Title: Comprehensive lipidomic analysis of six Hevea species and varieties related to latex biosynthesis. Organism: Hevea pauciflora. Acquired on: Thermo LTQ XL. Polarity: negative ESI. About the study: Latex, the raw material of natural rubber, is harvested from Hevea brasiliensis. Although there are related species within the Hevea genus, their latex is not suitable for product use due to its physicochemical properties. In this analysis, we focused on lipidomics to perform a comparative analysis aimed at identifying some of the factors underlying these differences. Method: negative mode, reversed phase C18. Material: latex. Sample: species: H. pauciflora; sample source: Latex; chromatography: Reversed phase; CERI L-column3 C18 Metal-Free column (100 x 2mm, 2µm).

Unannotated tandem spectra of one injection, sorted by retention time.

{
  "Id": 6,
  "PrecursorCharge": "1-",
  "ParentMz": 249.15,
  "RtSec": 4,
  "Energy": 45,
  "peak_mz": [116.34,120.17,128.59,142.46,149.51,152.97,155.11,161.95,164.00,182.36,193.63,198.13,231.95,239.83],
  "intensity": [79,69,93,72,80,77,82,83,80,77,87,88,100,83]
}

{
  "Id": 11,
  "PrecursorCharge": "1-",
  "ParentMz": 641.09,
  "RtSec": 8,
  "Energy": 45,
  "peak_mz": [100.38,107.48,110.45,151.53,182.39,327.52,341.49,347.83,371.47,393.99,507.57,521.55,580.94,636.94],
  "intensity": [81,80,82,100,89,81,100,85,96,93,84,95,91,78]
}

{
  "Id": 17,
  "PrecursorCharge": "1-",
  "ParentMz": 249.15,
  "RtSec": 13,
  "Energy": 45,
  "peak_mz": [103.18,113.19,120.81,137.51,154.65,156.24,160.03,184.57,206.33,213.29,249.15],
  "intensity": [68,78,77,100,76,65,80,79,83,85,91]
}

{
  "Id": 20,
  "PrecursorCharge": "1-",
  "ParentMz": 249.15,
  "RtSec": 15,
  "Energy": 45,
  "peak_mz": [109.58,114.61,117.97,122.88,140.02,141.46,142.48,143.03,143.51,217.49],
  "intensity": [85,82,90,85,81,78,82,76,100,71]
}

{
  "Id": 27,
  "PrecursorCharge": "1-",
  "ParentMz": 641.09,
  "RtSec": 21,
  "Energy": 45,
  "peak_mz": [106.49,111.96,114.26,118.29,120.20,149.84,166.00,184.13,205.76,271.49,386.74,393.89,470.33,550.17],
  "intensity": [75,94,75,80,87,77,93,78,83,81,81,100,99,93]
}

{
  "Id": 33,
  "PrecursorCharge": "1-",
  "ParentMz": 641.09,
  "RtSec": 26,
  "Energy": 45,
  "peak_mz": [120.56,144.77,149.91,185.12,195.21,204.19,219.30,250.08,258.43,268.23,449.62,481.15,529.18,607.64],
  "intensity": [74,84,78,76,83,73,86,92,83,80,83,100,84,82]
}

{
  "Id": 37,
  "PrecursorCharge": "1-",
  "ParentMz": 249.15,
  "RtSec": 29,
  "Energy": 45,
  "peak_mz": [119.07,125.50,127.97,133.22,155.70,174.92,218.67,236.68],
  "intensity": [72,86,95,71,82,100,85,85]
}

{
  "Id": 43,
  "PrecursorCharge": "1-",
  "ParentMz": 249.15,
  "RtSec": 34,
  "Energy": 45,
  "peak_mz": [108.50,139.04,163.60,173.16,179.39,213.02,239.93,244.33],
  "intensity": [70,83,87,70,78,100,91,73]
}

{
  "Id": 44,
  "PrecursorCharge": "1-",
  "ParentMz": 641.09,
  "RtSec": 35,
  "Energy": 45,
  "peak_mz": [103.95,121.01,127.35,132.92,143.23,156.03,226.62,269.51,273.54,429.43,443.22],
  "intensity": [78,83,79,81,75,100,87,83,78,78,76]
}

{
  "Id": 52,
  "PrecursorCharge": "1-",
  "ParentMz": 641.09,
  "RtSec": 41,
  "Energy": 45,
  "peak_mz": [103.82,113.13,137.23,145.64,147.58,154.26,184.06,187.61,196.18,258.89,386.03,507.75,581.36,608.17],
  "intensity": [85,79,80,67,94,68,81,100,78,92,91,81,74,91]
}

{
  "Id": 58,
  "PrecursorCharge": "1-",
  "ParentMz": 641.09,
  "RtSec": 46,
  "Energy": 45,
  "peak_mz": [134.28,159.37,178.44,182.36,198.69,227.53,324.52,331.41,353.81,362.83,387.42,443.88,543.56,561.09],
  "intensity": [80,88,92,100,90,85,83,98,79,85,84,93,90,88]
}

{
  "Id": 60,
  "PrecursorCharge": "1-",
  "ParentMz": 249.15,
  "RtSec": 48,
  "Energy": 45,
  "peak_mz": [115.67,134.40,143.92,146.29,159.92,170.28,173.56,176.25,196.06],
  "intensity": [82,100,83,87,76,79,83,78,94]
}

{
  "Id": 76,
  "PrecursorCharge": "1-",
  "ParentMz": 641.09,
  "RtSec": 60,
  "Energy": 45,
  "peak_mz": [113.69,121.15,140.99,161.89,182.39,228.79,234.10,269.13,385.48,411.68,414.78,419.30],
  "intensity": [89,100,88,82,92,93,75,80,98,74,88,81]
}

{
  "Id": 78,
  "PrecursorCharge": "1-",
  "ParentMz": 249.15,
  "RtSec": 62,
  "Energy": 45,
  "peak_mz": [116.91,117.69,123.87,131.53,184.64,197.93,198.03,203.94,247.21],
  "intensity": [86,77,95,73,72,71,100,80,71]
}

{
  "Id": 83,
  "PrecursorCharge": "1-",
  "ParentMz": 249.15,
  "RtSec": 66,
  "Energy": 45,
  "peak_mz": [101.79,110.32,115.31,125.36,135.11,143.81,166.86,199.99,200.86,203.29,228.88],
  "intensity": [75,100,81,84,62,68,75,78,64,69,74]
}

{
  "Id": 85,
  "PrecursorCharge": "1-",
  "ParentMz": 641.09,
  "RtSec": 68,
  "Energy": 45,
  "peak_mz": [112.11,132.54,156.04,159.52,176.32,176.50,182.43,194.79,196.37,216.84,224.38,251.31,291.53,471.81],
  "intensity": [76,85,84,96,100,91,81,81,89,86,80,76,85,92]
}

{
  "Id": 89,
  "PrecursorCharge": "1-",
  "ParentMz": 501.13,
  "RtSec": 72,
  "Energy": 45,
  "peak_mz": [111.31,112.24,113.73,119.80,120.74,154.02,174.74,175.59,181.49,190.63,224.34,243.53,283.35,501.13],
  "intensity": [12,11,13,11,11,12,13,11,13,11,12,11,11,100]
}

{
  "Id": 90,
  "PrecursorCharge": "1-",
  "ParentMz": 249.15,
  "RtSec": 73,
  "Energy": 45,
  "peak_mz": [103.40,104.52,115.39,137.54,148.41,165.04,191.47,195.02,232.85,234.68],
  "intensity": [72,72,78,63,68,72,74,67,68,100]
}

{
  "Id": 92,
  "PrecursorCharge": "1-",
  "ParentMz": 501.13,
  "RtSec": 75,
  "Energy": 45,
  "peak_mz": [120.52,122.11,221.10,233.55,501.13],
  "intensity": [16,18,15,16,100]
}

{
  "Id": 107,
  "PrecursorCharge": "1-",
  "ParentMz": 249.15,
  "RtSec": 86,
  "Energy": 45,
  "peak_mz": [100.15,108.62,120.50,127.30,133.44,135.65,136.58,153.80,177.18,210.88,230.49,249.15],
  "intensity": [99,78,80,89,94,90,93,88,100,96,81,100]
}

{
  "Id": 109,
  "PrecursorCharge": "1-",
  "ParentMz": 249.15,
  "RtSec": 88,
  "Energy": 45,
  "peak_mz": [104.87,107.93,115.78,117.36,117.84,135.55,136.33,184.63,207.97,212.16],
  "intensity": [70,71,76,79,71,100,70,60,73,74]
}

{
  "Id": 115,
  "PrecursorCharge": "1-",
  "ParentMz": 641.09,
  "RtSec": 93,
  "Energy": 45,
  "peak_mz": [119.78,127.55,128.95,128.95,139.13,177.20,177.87,199.70,258.94,266.02,378.30,427.97],
  "intensity": [82,82,77,79,86,85,88,100,89,83,95,87]
}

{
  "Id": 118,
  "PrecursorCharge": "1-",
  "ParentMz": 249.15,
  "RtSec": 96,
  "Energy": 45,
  "peak_mz": [102.33,109.77,137.12,198.07,200.04,238.38,240.65,249.15],
  "intensity": [48,46,60,47,50,49,46,100]
}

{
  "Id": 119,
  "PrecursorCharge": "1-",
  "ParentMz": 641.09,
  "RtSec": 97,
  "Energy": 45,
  "peak_mz": [107.48,114.05,138.61,173.77,188.22,191.42,202.71,228.43,239.62,362.24,394.38,505.23,587.19,631.53],
  "intensity": [76,82,82,93,85,88,87,96,77,89,92,83,87,100]
}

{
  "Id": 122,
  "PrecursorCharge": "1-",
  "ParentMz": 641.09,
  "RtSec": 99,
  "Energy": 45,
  "peak_mz": [101.42,129.69,154.85,165.02,231.74,260.93,261.77,358.11,394.43,515.99,538.33,552.43,607.69,614.05],
  "intensity": [85,100,93,86,87,92,94,98,89,86,85,85,90,95]
}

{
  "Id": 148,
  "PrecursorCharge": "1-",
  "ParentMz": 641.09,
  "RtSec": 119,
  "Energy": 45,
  "peak_mz": [102.56,121.87,179.13,235.50,296.12,306.17,505.25,570.69],
  "intensity": [100,83,91,87,83,89,86,83]
}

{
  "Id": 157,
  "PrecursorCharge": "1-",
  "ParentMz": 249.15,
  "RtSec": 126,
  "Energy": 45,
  "peak_mz": [117.42,143.02,149.66,164.97,174.91,230.94,236.53,249.15],
  "intensity": [47,54,46,57,49,49,45,100]
}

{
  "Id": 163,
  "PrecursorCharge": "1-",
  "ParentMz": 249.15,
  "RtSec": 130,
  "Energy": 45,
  "peak_mz": [127.40,135.03,137.59,150.76,156.34,166.79,178.04,188.37,198.73,200.32,234.32,235.65,236.85,239.16],
  "intensity": [87,98,85,88,86,90,84,80,83,84,93,100,85,85]
}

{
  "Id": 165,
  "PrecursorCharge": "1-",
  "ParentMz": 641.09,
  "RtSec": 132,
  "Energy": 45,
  "peak_mz": [100.92,112.66,122.75,123.03,189.72,234.38,291.22,406.20,459.01,534.94,568.97],
  "intensity": [100,91,98,82,91,85,92,98,86,87,80]
}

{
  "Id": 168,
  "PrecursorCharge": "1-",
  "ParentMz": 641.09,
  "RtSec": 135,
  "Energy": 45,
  "peak_mz": [100.56,109.45,150.18,160.18,167.86,198.95,206.79,208.83,351.25,466.47,511.07,527.06,542.42,607.19],
  "intensity": [71,73,76,75,76,86,100,76,70,89,78,87,89,75]
}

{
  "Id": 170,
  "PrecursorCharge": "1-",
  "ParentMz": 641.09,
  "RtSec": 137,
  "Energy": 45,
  "peak_mz": [102.56,106.71,107.40,117.87,119.99,148.41,157.16,174.63,183.34,287.49,289.34,345.51,376.00,600.88],
  "intensity": [88,87,100,87,90,85,96,91,84,86,96,85,85,85]
}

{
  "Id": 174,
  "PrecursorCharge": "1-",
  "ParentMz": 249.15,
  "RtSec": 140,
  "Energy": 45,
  "peak_mz": [103.41,108.91,132.67,133.61,134.38,146.52,148.84,155.36,180.26,184.01,225.51],
  "intensity": [94,92,85,94,89,86,94,94,100,95,74]
}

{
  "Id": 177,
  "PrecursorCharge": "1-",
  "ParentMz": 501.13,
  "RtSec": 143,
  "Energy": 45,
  "peak_mz": [120.22,120.52,121.45,130.91,134.83,140.12,165.33,169.01,176.86,220.68,255.40,269.53,278.71,501.13],
  "intensity": [29,28,32,33,30,30,32,36,31,29,29,30,31,100]
}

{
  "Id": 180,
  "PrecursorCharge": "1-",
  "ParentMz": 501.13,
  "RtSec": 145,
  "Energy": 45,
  "peak_mz": [103.64,105.34,110.83,230.91,286.25,313.25,384.37,433.48,433.75,469.51,501.13],
  "intensity": [32,30,32,31,31,29,33,31,35,31,100]
}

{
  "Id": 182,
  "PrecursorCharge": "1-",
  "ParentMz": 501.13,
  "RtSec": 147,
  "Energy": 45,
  "peak_mz": [117.49,125.40,128.23,128.23,141.96,148.33,186.37,228.63,231.22,259.46,264.97,407.40,451.33,501.13],
  "intensity": [22,32,21,21,26,25,23,28,25,22,27,29,24,100]
}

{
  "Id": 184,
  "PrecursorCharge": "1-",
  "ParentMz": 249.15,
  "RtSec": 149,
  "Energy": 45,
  "peak_mz": [100.23,108.45,115.02,120.41,121.49,121.76,129.69,138.17,152.54,162.53,169.64,211.38,249.15],
  "intensity": [71,59,62,68,57,59,66,65,61,70,77,60,100]
}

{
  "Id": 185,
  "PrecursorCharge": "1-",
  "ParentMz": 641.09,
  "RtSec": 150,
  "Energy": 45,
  "peak_mz": [100.12,105.65,141.70,159.38,173.04,265.20,319.18,391.59,427.36,535.68,610.28],
  "intensity": [82,95,87,85,80,88,94,91,78,94,100]
}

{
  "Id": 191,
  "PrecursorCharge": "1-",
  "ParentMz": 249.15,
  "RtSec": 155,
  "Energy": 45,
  "peak_mz": [106.16,109.48,111.49,114.40,125.32,162.74,166.27,176.91,184.53,198.55],
  "intensity": [74,68,70,74,100,81,79,79,92,71]
}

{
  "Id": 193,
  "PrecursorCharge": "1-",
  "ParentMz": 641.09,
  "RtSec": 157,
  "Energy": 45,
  "peak_mz": [102.08,105.74,143.91,146.41,158.58,158.61,162.62,189.90,217.86,221.59,241.55,244.90,253.26,553.17],
  "intensity": [77,81,76,83,78,83,100,95,82,77,81,81,100,98]
}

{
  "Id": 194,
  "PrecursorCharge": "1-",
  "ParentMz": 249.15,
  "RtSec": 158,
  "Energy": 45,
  "peak_mz": [101.42,103.66,106.94,122.78,131.10,158.82,199.47,206.16,216.78,221.43],
  "intensity": [84,78,79,78,79,100,88,89,96,83]
}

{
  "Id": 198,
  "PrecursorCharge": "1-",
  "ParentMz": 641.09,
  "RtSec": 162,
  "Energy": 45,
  "peak_mz": [118.36,124.90,133.37,141.08,233.13,235.61,250.96,269.10,309.89,494.57,510.21,511.73,532.45,614.77],
  "intensity": [82,99,100,94,89,81,80,85,85,88,86,89,97,94]
}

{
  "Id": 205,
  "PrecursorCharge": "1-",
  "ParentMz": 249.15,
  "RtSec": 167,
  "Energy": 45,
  "peak_mz": [101.69,109.25,117.98,134.29,134.48,140.86,141.72,160.91,165.82,168.67,180.43,230.80,240.04],
  "intensity": [100,88,76,81,71,86,87,83,86,85,89,82,90]
}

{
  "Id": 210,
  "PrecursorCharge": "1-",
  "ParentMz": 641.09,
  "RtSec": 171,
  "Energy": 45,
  "peak_mz": [106.06,112.15,128.19,142.59,145.99,218.31,255.72,267.88,275.91,288.32,364.98,431.06,556.42,609.70],
  "intensity": [78,79,80,78,90,76,81,86,94,100,78,84,82,83]
}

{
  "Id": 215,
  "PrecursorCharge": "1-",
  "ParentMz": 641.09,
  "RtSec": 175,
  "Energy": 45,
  "peak_mz": [105.23,111.34,146.44,161.83,162.10,164.69,170.73,200.57,205.07,212.28,348.78],
  "intensity": [76,80,87,83,79,72,100,88,77,70,93]
}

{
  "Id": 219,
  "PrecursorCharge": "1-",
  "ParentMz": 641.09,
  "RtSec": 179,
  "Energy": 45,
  "peak_mz": [110.39,136.08,158.94,280.74,299.48,330.71,415.14,493.13,524.09,540.13,550.52,593.32],
  "intensity": [70,77,83,77,81,73,83,83,100,77,93,90]
}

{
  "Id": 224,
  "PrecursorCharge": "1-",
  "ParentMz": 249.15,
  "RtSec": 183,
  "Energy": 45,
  "peak_mz": [101.29,116.48,155.64,167.48,171.66,202.61],
  "intensity": [85,82,92,91,84,100]
}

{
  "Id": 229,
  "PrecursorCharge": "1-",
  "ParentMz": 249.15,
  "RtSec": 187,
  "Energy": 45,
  "peak_mz": [111.38,115.24,118.29,128.13,174.35,191.64,227.12,249.15],
  "intensity": [61,71,70,65,61,63,59,100]
}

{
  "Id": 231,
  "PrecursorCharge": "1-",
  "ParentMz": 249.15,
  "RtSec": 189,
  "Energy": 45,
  "peak_mz": [101.06,109.23,113.94,127.67,148.43,165.76,183.39,217.75,239.46],
  "intensity": [77,76,67,83,66,63,100,74,81]
}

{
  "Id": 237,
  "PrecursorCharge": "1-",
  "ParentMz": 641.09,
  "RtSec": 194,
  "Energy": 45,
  "peak_mz": [108.51,110.93,151.32,160.23,171.36,191.94,211.74,239.72,287.31,319.52,363.71,388.78,487.92,544.26],
  "intensity": [73,76,75,91,83,67,70,67,81,100,76,82,75,78]
}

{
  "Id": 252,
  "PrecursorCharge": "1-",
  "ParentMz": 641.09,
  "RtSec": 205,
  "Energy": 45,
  "peak_mz": [123.83,144.38,154.89,189.43,189.43,198.87,200.66,298.61,310.80],
  "intensity": [84,75,77,68,68,83,94,100,89]
}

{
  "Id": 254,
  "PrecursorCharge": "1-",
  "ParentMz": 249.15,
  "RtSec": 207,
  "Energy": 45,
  "peak_mz": [100.39,105.26,118.43,125.04,133.19,133.74,135.44,136.54,139.07,143.53,158.21,195.36,196.23],
  "intensity": [97,100,92,75,87,90,86,92,77,90,82,83,95]
}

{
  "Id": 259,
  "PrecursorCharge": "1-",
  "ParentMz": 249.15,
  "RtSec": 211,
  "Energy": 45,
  "peak_mz": [100.97,105.71,120.81,125.01,153.60,202.45,234.37],
  "intensity": [93,77,93,95,88,83,100]
}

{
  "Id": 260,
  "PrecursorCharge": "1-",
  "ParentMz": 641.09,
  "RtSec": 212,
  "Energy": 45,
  "peak_mz": [100.20,105.20,106.83,109.71,110.66,121.80,128.39,160.30,169.79,280.75,307.84,389.06,429.13,556.76],
  "intensity": [96,85,90,88,83,100,82,92,88,85,89,90,92,90]
}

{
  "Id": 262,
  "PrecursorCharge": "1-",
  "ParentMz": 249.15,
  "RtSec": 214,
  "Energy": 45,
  "peak_mz": [105.33,108.20,122.53,126.39,132.94,178.09,180.99,198.55,249.15],
  "intensity": [70,82,77,82,69,67,92,84,100]
}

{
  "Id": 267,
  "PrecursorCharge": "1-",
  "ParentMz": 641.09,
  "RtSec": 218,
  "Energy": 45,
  "peak_mz": [101.69,102.12,102.13,128.82,138.83,170.58,171.76,176.49,187.91,196.43,347.36,483.76,532.31,543.05],
  "intensity": [79,76,81,81,78,73,81,72,82,71,71,81,98,100]
}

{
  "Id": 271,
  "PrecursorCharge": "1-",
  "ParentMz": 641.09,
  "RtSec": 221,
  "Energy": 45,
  "peak_mz": [107.80,154.78,158.90,165.99,167.05,183.90,195.11,205.20,256.85,288.66,304.69,316.14,404.68,631.51],
  "intensity": [75,100,85,77,77,79,83,85,76,83,76,92,75,88]
}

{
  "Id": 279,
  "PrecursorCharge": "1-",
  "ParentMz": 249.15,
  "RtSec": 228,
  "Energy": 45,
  "peak_mz": [101.73,114.16,114.30,127.39,129.20,165.14,180.22,188.03,190.12,212.41,219.83,235.41,249.15],
  "intensity": [51,40,39,43,54,49,45,40,45,48,44,45,100]
}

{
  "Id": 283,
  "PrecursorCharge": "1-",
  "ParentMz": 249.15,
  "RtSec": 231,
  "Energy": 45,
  "peak_mz": [100.79,107.15,121.16,151.87,167.94,174.87,203.12,219.01],
  "intensity": [80,79,69,71,78,100,82,72]
}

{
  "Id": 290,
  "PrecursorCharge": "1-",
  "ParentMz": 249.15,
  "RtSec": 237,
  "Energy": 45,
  "peak_mz": [128.99,135.22,142.47,160.29,165.36,223.47,228.48,229.23],
  "intensity": [91,90,71,70,78,100,81,85]
}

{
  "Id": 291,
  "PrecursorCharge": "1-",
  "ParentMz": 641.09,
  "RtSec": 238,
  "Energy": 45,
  "peak_mz": [105.69,112.60,128.56,163.18,170.42,173.34,178.75,210.80,302.33,311.85,311.90,362.25,551.18,638.29],
  "intensity": [80,81,100,85,87,93,86,95,94,97,77,77,90,90]
}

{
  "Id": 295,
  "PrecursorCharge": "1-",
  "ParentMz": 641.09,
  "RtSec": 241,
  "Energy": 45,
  "peak_mz": [116.45,122.14,141.66,146.02,153.53,155.49,156.62,200.13,219.36,240.11,327.21,345.07,389.40,390.54],
  "intensity": [85,82,83,82,88,89,98,85,87,98,86,100,85,84]
}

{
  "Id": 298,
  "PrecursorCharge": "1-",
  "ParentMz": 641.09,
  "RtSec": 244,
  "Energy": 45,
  "peak_mz": [102.53,108.88,162.03,210.73,435.77,518.59],
  "intensity": [68,71,100,82,76,96]
}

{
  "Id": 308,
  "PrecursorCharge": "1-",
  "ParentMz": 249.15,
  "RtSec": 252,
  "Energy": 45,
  "peak_mz": [100.96,101.62,125.10,128.46,150.20,156.14,171.87,172.96,210.41,213.39,218.53],
  "intensity": [82,94,81,89,77,100,93,90,83,85,88]
}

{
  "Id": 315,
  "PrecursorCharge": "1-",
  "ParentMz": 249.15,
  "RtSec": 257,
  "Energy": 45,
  "peak_mz": [101.59,127.23,155.51,155.90,157.55,164.02,170.91,186.94,218.19,224.56],
  "intensity": [89,89,81,75,91,100,78,79,90,85]
}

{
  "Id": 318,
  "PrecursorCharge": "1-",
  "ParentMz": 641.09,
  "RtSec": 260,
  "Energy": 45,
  "peak_mz": [108.01,112.76,114.58,115.67,149.01,154.83,163.21,164.33,211.05,227.69,282.73,286.90,321.01,389.20],
  "intensity": [78,83,79,73,100,75,74,83,83,76,73,86,81,70]
}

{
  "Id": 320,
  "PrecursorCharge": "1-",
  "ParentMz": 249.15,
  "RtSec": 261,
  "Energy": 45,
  "peak_mz": [111.49,133.42,133.70,141.32,149.48,153.27,164.96,170.39,199.85,228.16,235.71,237.35],
  "intensity": [75,81,69,76,65,100,76,88,87,82,71,70]
}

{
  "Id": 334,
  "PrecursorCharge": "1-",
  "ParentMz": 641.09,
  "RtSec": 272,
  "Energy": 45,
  "peak_mz": [107.28,110.09,115.67,117.00,140.91,186.96,240.31,251.86,268.58,351.33,553.05,563.82],
  "intensity": [84,89,77,85,99,80,100,78,97,91,85,87]
}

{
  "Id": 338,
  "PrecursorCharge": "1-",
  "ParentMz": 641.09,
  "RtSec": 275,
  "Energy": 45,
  "peak_mz": [101.86,104.15,113.57,151.07,151.36,152.72,153.08,188.22,251.71,319.63,357.28,397.58],
  "intensity": [79,82,100,83,82,93,91,81,98,80,94,85]
}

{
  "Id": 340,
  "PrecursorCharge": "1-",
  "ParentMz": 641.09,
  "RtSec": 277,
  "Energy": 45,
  "peak_mz": [106.65,133.56,147.70,149.92,166.89,187.63,198.08,251.86,259.42,282.42,524.45,612.75],
  "intensity": [81,83,100,83,93,94,86,82,87,85,84,91]
}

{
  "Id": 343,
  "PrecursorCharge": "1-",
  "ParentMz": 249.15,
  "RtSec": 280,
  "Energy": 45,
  "peak_mz": [116.51,119.27,175.10,232.03,249.15],
  "intensity": [52,50,59,48,100]
}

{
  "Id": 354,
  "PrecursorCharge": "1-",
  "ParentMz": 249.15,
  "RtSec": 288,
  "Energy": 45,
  "peak_mz": [105.65,130.33,145.23,147.56,153.54,202.80,244.43,247.56],
  "intensity": [67,65,75,100,66,63,71,64]
}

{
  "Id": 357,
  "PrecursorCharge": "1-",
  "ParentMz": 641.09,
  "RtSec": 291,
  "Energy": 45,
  "peak_mz": [106.14,122.25,123.56,225.75,269.61,290.80,309.55,310.36,413.47],
  "intensity": [84,76,91,85,78,86,84,100,90]
}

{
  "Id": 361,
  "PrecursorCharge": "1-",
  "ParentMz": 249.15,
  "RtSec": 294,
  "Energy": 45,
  "peak_mz": [101.42,103.30,106.92,110.49,125.33,169.05,174.86,175.82,179.91,190.09,213.62,232.21,233.66,249.15],
  "intensity": [52,44,58,46,55,47,46,48,60,47,47,45,51,100]
}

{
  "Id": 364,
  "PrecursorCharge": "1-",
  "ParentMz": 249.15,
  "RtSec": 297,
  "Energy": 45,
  "peak_mz": [109.77,115.35,121.77,153.24,157.17,182.39,187.09,249.41],
  "intensity": [81,81,100,83,87,94,74,95]
}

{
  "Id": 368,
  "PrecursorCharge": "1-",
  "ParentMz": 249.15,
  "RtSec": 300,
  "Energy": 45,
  "peak_mz": [122.40,124.74,135.85,145.97,147.38,152.83,183.44,191.64,202.86],
  "intensity": [100,84,91,97,94,85,90,89,90]
}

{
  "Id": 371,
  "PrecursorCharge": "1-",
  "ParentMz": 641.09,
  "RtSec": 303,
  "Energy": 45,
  "peak_mz": [110.41,110.86,131.00,148.36,157.22,180.98,181.38,187.52,296.75,340.33,369.09,425.90,640.88],
  "intensity": [93,77,91,89,90,79,83,100,96,88,99,93,89]
}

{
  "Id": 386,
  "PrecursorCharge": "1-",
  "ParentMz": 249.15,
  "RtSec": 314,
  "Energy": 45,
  "peak_mz": [100.16,100.90,113.75,113.77,114.98,120.99,201.71],
  "intensity": [85,81,73,76,93,87,100]
}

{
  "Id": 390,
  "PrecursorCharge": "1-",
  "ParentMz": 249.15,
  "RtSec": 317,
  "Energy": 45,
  "peak_mz": [101.27,123.64,132.54,134.49,135.77,226.85,244.57,246.42],
  "intensity": [68,85,100,80,84,85,83,77]
}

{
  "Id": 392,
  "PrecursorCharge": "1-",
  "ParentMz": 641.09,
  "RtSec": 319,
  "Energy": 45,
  "peak_mz": [110.51,117.13,217.78,221.60,238.18,321.08,375.76,449.75,492.78,572.84],
  "intensity": [80,82,73,97,87,84,81,82,85,100]
}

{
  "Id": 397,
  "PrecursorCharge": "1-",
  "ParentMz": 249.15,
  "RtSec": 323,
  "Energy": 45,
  "peak_mz": [102.45,121.05,197.14,202.46],
  "intensity": [76,84,79,100]
}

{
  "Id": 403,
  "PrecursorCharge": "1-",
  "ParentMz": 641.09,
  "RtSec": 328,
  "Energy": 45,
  "peak_mz": [100.40,106.22,107.60,134.17,134.50,163.74,171.38,261.86,269.62,328.12,407.45,470.57,559.85],
  "intensity": [79,88,86,87,98,81,94,78,90,100,95,72,78]
}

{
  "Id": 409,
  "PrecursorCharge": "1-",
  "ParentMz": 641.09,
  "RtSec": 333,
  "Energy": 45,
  "peak_mz": [103.56,105.65,110.48,133.93,134.27,136.28,170.95,184.25,199.19,201.94,262.69,269.88,411.41,561.14],
  "intensity": [87,81,85,84,89,82,100,88,86,89,89,84,90,86]
}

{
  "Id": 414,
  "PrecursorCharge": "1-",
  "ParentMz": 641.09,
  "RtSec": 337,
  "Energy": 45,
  "peak_mz": [110.33,162.34,172.11,175.68,193.24,250.12,291.32,317.30,332.97,418.03,456.77,482.72,622.83],
  "intensity": [77,83,77,85,89,83,98,84,87,98,76,76,100]
}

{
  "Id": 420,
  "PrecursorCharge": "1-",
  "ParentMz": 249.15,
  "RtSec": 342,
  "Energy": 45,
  "peak_mz": [116.61,121.25,143.06,144.02,190.66,212.63,213.18,225.88],
  "intensity": [88,79,81,82,96,96,100,94]
}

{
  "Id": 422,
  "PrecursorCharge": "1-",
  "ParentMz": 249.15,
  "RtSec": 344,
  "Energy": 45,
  "peak_mz": [104.03,107.47,120.24,126.02,132.58,143.73,165.14,165.97,181.85,217.21,236.75,249.15],
  "intensity": [78,66,69,71,68,67,76,64,71,71,61,100]
}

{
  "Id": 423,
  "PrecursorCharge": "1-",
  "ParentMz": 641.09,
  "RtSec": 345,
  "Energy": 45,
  "peak_mz": [103.17,113.60,114.05,119.70,123.86,130.22,157.04,173.23,189.66,222.61,248.85,346.59,391.44,516.81],
  "intensity": [77,77,80,100,94,88,89,87,82,80,76,78,84,88]
}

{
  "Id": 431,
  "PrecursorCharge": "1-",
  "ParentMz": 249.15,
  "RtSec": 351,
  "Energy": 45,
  "peak_mz": [108.71,135.94,140.93,146.33,213.07,230.52,240.38],
  "intensity": [83,81,81,83,78,100,86]
}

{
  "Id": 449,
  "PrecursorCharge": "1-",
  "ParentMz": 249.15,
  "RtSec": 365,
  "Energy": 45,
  "peak_mz": [108.85,113.65,123.00,127.26,132.64,133.58,146.69,146.87,150.01,154.94,161.34,197.81],
  "intensity": [77,83,90,84,82,91,78,84,95,79,100,94]
}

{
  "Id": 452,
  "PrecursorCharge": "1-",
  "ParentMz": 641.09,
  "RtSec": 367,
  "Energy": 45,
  "peak_mz": [144.22,148.80,155.41,240.75,245.25,256.56,258.04,319.87,368.63,380.54,380.88,407.05,506.37,521.33],
  "intensity": [100,91,88,85,81,74,79,82,76,80,84,87,84,75]
}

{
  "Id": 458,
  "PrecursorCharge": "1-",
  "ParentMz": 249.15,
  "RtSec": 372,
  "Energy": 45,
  "peak_mz": [109.24,125.65,161.42,162.84,164.33,168.83,189.52,194.57,194.81,196.55,213.25,233.85,237.02],
  "intensity": [79,100,72,87,70,74,73,92,65,80,81,70,78]
}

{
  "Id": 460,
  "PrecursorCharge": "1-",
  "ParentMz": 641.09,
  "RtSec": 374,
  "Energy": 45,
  "peak_mz": [101.93,105.91,107.18,120.37,134.09,147.47,156.26,170.82,171.07,219.73,287.93,290.74,330.59,578.90],
  "intensity": [91,93,90,90,85,89,88,90,87,94,100,88,87,91]
}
